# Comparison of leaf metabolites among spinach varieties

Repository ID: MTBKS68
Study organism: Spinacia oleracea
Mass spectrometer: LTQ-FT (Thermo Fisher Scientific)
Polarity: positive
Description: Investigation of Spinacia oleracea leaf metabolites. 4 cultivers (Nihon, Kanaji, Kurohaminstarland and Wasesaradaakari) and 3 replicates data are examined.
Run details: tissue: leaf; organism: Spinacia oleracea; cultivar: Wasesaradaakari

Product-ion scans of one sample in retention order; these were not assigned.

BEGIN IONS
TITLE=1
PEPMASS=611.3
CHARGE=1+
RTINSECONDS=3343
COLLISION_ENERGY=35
174.1 2
195.0 11
196.1 7
197.1 4
236.2 7
237.2 5
238.3 3
349.3 2
365.3 6
366.2 10
367.2 10
368.2 6
369.2 7
370.3 6
397.3 34
398.2 62
399.3 77
435.1 3
436.2 6
437.1 8
438.2 11
448.2 18
449.3 74
450.2 100
560.2 3
561.5 2
566.1 4
577.6 2
578.5 7
579.2 40
593.2 6
594.3 4
END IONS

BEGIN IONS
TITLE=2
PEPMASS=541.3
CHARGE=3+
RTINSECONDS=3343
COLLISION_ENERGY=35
404.8 2
491.3 14
497.9 3
509.7 10
524.9 3
525.8 4
679.9 7
736.5 100
737.3 8
END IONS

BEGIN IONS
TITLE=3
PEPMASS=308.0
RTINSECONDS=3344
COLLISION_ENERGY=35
175.1 8
180.1 3
202.0 30
208.1 6
209.2 8
216.2 2
238.0 4
244.0 83
245.1 13
265.9 49
280.0 100
END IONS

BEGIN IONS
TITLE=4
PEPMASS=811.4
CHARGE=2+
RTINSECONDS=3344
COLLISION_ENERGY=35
308.2 4
456.4 2
666.2 14
666.8 4
671.5 3
680.2 52
681.0 15
722.8 13
723.6 5
728.0 5
736.7 100
737.4 31
788.3 16
788.9 6
793.6 10
801.8 3
994.7 3
995.5 3
1065.4 4
1066.4 7
1164.5 8
1165.5 20
1166.6 6
1221.8 6
1222.6 7
1223.5 4
END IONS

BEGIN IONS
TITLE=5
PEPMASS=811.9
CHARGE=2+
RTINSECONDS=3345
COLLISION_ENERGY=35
308.2 3
439.1 3
456.3 2
666.1 4
666.8 14
667.5 3
671.9 2
680.2 21
680.9 45
722.7 9
723.6 10
728.4 5
736.8 49
737.6 100
764.9 3
789.0 16
790.0 3
793.7 6
794.4 9
802.7 3
995.5 4
996.4 5
1066.4 4
1067.5 4
1164.6 6
1165.6 17
1166.5 18
1167.5 5
1222.6 8
1223.6 10
1360.7 3
END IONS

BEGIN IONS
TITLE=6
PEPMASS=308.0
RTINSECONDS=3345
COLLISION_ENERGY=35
175.1 9
180.2 4
202.0 28
208.0 8
209.1 8
238.1 3
244.1 86
245.1 12
265.9 50
280.0 100
END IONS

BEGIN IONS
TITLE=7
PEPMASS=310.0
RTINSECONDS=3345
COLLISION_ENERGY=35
174.9 3
177.0 6
202.1 9
204.0 20
208.1 4
209.2 7
210.2 2
211.2 3
225.0 2
240.0 2
244.1 28
245.2 7
246.1 57
247.1 7
268.0 50
282.0 100
END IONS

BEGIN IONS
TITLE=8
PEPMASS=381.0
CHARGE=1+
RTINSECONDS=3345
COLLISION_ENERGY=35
312.0 37
313.0 100
END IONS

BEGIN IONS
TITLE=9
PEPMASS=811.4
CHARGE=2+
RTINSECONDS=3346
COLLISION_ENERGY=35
308.2 3
666.1 11
667.0 5
680.2 45
681.0 15
723.0 15
727.8 3
728.5 5
736.8 100
737.5 28
788.0 2
788.7 18
793.6 8
994.6 2
995.5 4
1065.4 3
1066.4 7
1164.6 9
1165.5 13
1166.5 5
1221.5 5
1222.5 8
1223.6 3
1359.6 2
END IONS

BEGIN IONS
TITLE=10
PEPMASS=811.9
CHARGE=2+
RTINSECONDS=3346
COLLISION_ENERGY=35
308.3 3
421.2 2
534.4 2
612.1 3
666.6 17
667.5 4
680.3 40
681.0 44
681.9 3
683.5 3
722.9 4
723.6 15
728.6 7
736.8 51
737.5 100
738.4 8
788.9 21
789.6 8
793.9 6
794.5 12
802.3 2
995.5 4
996.4 3
1065.1 2
1066.3 8
1067.5 6
1138.6 3
1164.4 6
1165.5 9
1166.5 21
1167.7 3
1221.5 2
1222.7 8
1223.7 4
1224.7 4
END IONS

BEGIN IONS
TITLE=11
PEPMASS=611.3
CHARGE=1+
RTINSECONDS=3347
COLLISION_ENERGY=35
174.2 3
195.1 12
196.2 9
197.2 2
225.3 3
236.2 6
237.2 5
238.2 2
338.2 3
365.2 6
366.1 12
367.2 8
368.2 7
369.2 7
370.2 7
397.2 32
398.2 65
399.2 78
415.3 2
435.3 3
436.2 7
437.2 9
438.1 12
448.2 19
449.2 71
450.1 100
562.3 2
566.2 4
578.2 6
579.3 36
593.2 5
594.2 5
END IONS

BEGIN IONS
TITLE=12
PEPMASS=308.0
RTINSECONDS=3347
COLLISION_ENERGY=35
175.0 9
180.1 3
202.0 28
208.1 7
209.2 9
216.1 2
223.1 2
238.1 3
244.0 87
245.1 12
266.0 53
280.0 100
END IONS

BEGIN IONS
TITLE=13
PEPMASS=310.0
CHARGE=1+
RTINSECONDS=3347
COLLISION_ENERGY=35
175.1 2
177.1 5
202.1 10
204.1 18
208.1 5
209.1 6
210.2 3
211.2 3
225.0 2
240.1 3
244.1 28
245.1 9
246.1 56
247.1 8
267.9 44
281.9 100
END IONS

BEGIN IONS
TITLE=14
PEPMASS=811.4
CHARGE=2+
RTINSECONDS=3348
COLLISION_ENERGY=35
308.2 3
456.3 2
665.7 5
666.5 18
671.5 3
680.2 59
681.0 14
722.7 12
723.4 5
727.8 6
728.5 3
736.4 44
737.0 100
737.9 3
787.9 3
788.7 19
793.2 4
793.8 6
994.4 3
995.4 3
1065.6 7
1066.5 6
1164.5 12
1165.5 17
1166.5 5
1221.5 5
1222.5 10
1223.6 3
END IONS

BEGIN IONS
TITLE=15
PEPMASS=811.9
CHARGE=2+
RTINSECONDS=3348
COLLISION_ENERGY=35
308.1 2
666.0 3
666.7 9
680.2 15
680.9 33
722.7 3
723.4 10
728.0 5
728.9 2
736.3 13
737.4 100
788.8 17
789.4 6
794.0 7
794.7 3
995.5 2
1065.5 2
1066.5 3
1067.4 6
1164.5 3
1165.6 8
1166.6 9
1167.6 2
1222.5 3
1223.6 6
END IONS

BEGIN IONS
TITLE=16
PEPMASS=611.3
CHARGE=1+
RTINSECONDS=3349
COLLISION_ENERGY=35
175.2 2
195.1 12
196.1 7
197.2 5
224.2 3
236.2 6
237.2 3
238.2 3
365.2 4
366.2 11
367.3 11
368.3 5
369.2 8
370.3 8
397.2 34
398.3 66
399.3 71
435.1 2
436.1 5
437.1 11
438.2 11
448.3 23
449.2 70
450.2 100
538.4 3
566.2 4
578.5 9
579.3 35
593.2 2
594.2 4
END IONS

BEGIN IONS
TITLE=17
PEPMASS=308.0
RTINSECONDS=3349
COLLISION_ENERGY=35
175.0 9
180.1 3
202.0 29
208.2 8
209.1 8
216.0 2
223.0 2
238.0 3
244.0 87
245.1 14
265.9 46
280.0 100
END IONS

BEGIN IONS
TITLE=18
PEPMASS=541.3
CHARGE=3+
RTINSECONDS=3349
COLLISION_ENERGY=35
491.3 14
498.0 4
509.7 10
525.7 5
680.0 4
736.5 100
737.4 6
END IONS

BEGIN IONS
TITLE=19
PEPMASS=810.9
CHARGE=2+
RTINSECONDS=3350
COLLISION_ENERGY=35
308.3 2
456.2 2
666.1 16
679.8 29
680.4 22
722.3 10
722.9 8
727.7 5
736.5 100
737.3 9
787.8 9
788.5 8
793.2 10
794.0 3
994.4 4
1065.5 8
1066.4 3
1164.6 18
1165.5 8
1221.4 6
1222.5 6
END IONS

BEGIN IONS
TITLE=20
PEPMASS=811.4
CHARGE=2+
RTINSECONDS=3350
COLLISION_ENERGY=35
308.2 4
609.2 2
666.4 16
667.1 3
680.3 69
714.0 2
723.0 16
728.0 5
736.7 100
737.5 36
788.5 25
789.5 3
793.2 3
793.9 11
994.3 3
995.4 5
1065.5 4
1066.5 7
1137.5 2
1164.6 9
1165.5 21
1166.6 6
1222.0 5
1222.6 8
1223.6 4
END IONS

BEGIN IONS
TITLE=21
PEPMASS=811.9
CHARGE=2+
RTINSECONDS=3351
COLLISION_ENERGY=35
308.1 2
666.6 23
667.4 3
680.3 40
681.0 45
722.4 2
723.2 17
724.0 3
728.6 8
736.8 59
737.5 100
738.5 2
780.4 3
788.7 23
789.4 8
794.1 14
802.3 3
995.4 3
996.5 3
1065.5 3
1066.5 7
1067.5 6
1164.6 7
1165.5 14
1166.5 19
1167.5 4
1222.5 5
1223.6 8
END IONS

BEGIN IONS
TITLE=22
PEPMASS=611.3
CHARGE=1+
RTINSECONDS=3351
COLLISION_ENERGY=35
192.2 3
195.1 13
196.1 8
197.2 4
224.3 2
236.2 7
237.2 4
238.2 2
337.3 2
365.3 7
366.2 8
367.2 10
368.1 6
369.2 7
370.3 8
397.2 38
398.2 61
399.2 83
406.2 2
414.2 2
435.4 3
436.4 9
437.2 10
438.2 14
448.3 29
449.2 71
450.2 100
486.4 2
538.3 3
560.8 3
562.1 3
566.0 5
578.4 7
579.3 39
593.2 5
594.2 4
END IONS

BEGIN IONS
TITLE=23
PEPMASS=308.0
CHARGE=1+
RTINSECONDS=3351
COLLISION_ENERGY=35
175.1 7
180.1 3
202.1 31
208.2 9
209.2 8
223.1 3
238.0 3
244.1 84
245.1 14
266.0 50
280.1 100
END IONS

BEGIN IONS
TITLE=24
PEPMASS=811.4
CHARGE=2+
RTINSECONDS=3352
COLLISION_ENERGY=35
308.3 3
666.3 15
666.9 2
680.1 47
681.0 19
722.8 13
723.6 4
728.1 9
736.8 100
737.5 31
788.3 17
789.0 9
793.5 11
794.4 2
801.7 2
994.5 2
995.4 3
1065.3 4
1066.4 6
1137.6 2
1164.5 7
1165.5 19
1166.5 6
1222.5 8
1223.5 3
END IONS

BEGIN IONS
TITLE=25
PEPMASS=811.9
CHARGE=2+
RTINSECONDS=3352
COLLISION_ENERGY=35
308.2 4
456.3 2
666.2 10
667.0 14
680.2 25
681.0 45
682.0 3
723.2 11
724.0 4
728.2 5
736.6 43
737.4 100
738.5 4
788.4 4
789.1 21
793.8 5
794.5 7
802.5 4
994.5 2
995.5 3
996.4 3
1065.6 4
1066.5 3
1067.4 4
1164.5 6
1165.5 9
1166.5 13
1167.6 4
1222.6 5
1223.6 8
1360.1 2
END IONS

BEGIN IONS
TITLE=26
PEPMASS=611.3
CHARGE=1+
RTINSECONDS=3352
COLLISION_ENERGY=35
174.3 3
195.1 15
196.2 7
197.3 4
224.3 2
225.2 2
236.2 6
237.2 4
337.3 2
338.1 2
365.2 6
366.2 11
367.2 13
368.2 7
369.2 10
370.1 7
382.2 2
397.3 41
398.3 69
399.3 77
435.1 3
436.2 7
437.2 5
438.2 12
448.2 20
449.2 64
450.2 100
560.6 2
566.4 7
578.4 6
579.3 36
593.2 5
594.2 4
END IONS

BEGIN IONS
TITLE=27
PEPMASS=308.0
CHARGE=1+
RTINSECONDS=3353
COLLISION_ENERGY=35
175.0 9
180.1 3
202.0 29
208.2 9
209.2 9
238.0 3
244.0 86
245.2 15
265.9 51
280.1 100
END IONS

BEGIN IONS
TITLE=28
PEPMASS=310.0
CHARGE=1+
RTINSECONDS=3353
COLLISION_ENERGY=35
175.0 3
177.1 3
180.1 2
202.0 7
204.1 19
208.2 5
209.2 6
210.1 2
211.2 3
225.0 3
240.1 3
244.0 27
245.0 5
246.0 60
247.2 6
267.9 52
282.0 100
END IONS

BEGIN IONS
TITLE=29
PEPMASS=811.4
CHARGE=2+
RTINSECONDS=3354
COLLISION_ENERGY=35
308.2 3
538.2 2
666.2 13
666.8 8
671.4 2
680.2 60
680.9 16
722.9 14
727.7 4
728.4 4
736.8 100
737.5 33
780.1 2
788.5 22
793.6 8
794.3 3
802.0 3
994.5 3
995.5 4
1065.5 5
1066.5 8
1067.5 3
1164.5 7
1165.5 21
1166.4 6
1221.6 4
1222.6 8
1223.6 3
END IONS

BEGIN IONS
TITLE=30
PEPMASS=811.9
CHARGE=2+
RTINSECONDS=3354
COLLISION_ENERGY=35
658.5 2
666.2 7
667.0 16
671.8 3
680.2 30
681.0 45
722.6 3
723.4 13
724.0 4
728.5 4
736.7 37
737.5 100
738.4 3
780.2 2
788.8 19
789.4 5
793.8 6
794.5 9
802.3 3
994.6 2
995.5 2
996.4 2
1065.3 2
1066.5 5
1067.5 5
1164.4 5
1165.5 14
1166.5 18
1167.6 4
1221.7 3
1222.6 5
1223.5 9
END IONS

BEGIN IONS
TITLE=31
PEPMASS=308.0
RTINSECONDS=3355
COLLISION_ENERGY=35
175.1 9
180.1 4
202.1 29
208.1 7
209.2 9
238.1 2
244.1 88
245.2 13
266.0 57
280.0 100
END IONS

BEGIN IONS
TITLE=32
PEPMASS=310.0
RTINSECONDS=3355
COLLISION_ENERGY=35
175.0 3
177.1 5
202.1 10
204.1 18
208.1 5
209.1 7
210.3 2
211.2 3
225.1 2
240.1 3
244.1 29
245.2 6
246.0 54
247.1 9
267.9 52
282.0 100
END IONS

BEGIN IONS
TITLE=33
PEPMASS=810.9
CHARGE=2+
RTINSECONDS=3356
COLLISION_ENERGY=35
308.2 5
421.4 2
439.2 2
456.2 3
538.1 3
609.3 2
626.2 3
666.1 27
667.0 2
671.4 2
679.8 59
680.4 39
722.6 22
727.3 4
728.0 8
736.3 100
736.9 70
780.5 2
787.8 20
788.6 19
793.1 14
793.9 6
801.5 3
994.4 7
995.5 4
1065.4 13
1066.5 6
1136.6 2
1164.5 31
1165.5 18
1166.6 2
1221.5 15
1222.5 10
1358.6 3
END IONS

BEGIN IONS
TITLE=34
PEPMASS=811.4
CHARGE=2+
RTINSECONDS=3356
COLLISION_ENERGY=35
666.3 17
667.2 3
680.2 55
681.0 15
722.9 18
727.8 4
728.5 2
736.7 100
737.5 30
788.5 23
793.6 11
794.6 2
995.5 2
1065.4 3
1066.5 8
1067.5 3
1164.4 8
1165.5 23
1166.6 6
1221.5 2
1222.5 9
1223.7 3
END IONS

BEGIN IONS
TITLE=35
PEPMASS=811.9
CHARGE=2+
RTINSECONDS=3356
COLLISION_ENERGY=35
308.2 3
665.8 4
666.6 14
667.4 3
672.5 2
680.3 32
681.1 32
722.7 6
723.5 14
728.1 3
728.8 3
736.7 28
737.4 100
789.0 23
794.1 14
994.5 2
995.4 2
996.5 2
1065.4 2
1066.4 4
1067.4 5
1164.5 5
1165.5 9
1166.5 14
1167.5 3
1221.6 2
1222.6 3
1223.5 8
END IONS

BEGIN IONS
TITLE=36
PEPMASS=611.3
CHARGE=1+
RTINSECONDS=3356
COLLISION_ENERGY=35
174.3 2
195.1 12
196.1 8
197.2 3
224.3 3
236.1 6
237.2 6
337.2 2
338.3 3
365.2 5
366.2 9
367.2 10
368.3 8
369.3 7
370.2 6
382.2 2
397.2 32
398.2 65
399.2 81
435.4 3
436.4 5
437.2 9
438.2 11
448.2 19
449.2 77
450.2 100
560.3 3
562.2 2
566.1 5
578.5 8
579.3 42
581.8 2
593.3 4
594.3 6
END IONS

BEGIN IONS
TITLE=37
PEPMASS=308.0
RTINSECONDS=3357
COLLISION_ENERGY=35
175.1 9
180.1 4
202.0 26
208.1 6
209.1 6
244.0 83
245.2 13
266.0 50
280.0 100
END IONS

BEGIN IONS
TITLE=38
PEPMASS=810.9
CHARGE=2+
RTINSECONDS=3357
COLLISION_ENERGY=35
308.3 3
538.3 2
666.1 14
680.0 51
680.9 5
722.6 11
727.8 5
736.5 100
737.4 9
788.0 15
788.8 4
793.1 8
793.9 3
994.4 3
1065.4 7
1066.5 3
1164.5 20
1165.5 11
1221.5 6
1222.5 5
END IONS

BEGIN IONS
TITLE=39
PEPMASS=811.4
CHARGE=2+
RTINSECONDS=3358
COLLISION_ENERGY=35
666.2 10
667.0 2
671.3 3
680.4 54
681.4 4
722.8 13
723.7 4
727.7 4
728.5 2
736.9 100
738.0 3
788.6 21
793.3 4
794.0 9
801.8 3
994.3 2
995.5 3
996.6 2
1065.6 4
1066.6 6
1164.5 8
1165.5 15
1166.6 5
1222.6 5
1223.6 2
END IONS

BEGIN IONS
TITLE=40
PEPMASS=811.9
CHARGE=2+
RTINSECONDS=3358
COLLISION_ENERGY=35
308.2 2
439.2 2
666.2 6
666.9 16
680.2 24
681.0 52
683.2 2
723.3 17
724.0 3
727.7 3
728.5 6
736.6 31
737.5 100
738.5 3
788.9 26
793.8 7
794.6 6
995.4 2
996.5 4
1065.5 3
1066.5 6
1067.5 6
1164.6 5
1165.6 12
1166.5 15
1167.5 3
1221.6 3
1222.6 4
1223.5 8
1360.9 2
END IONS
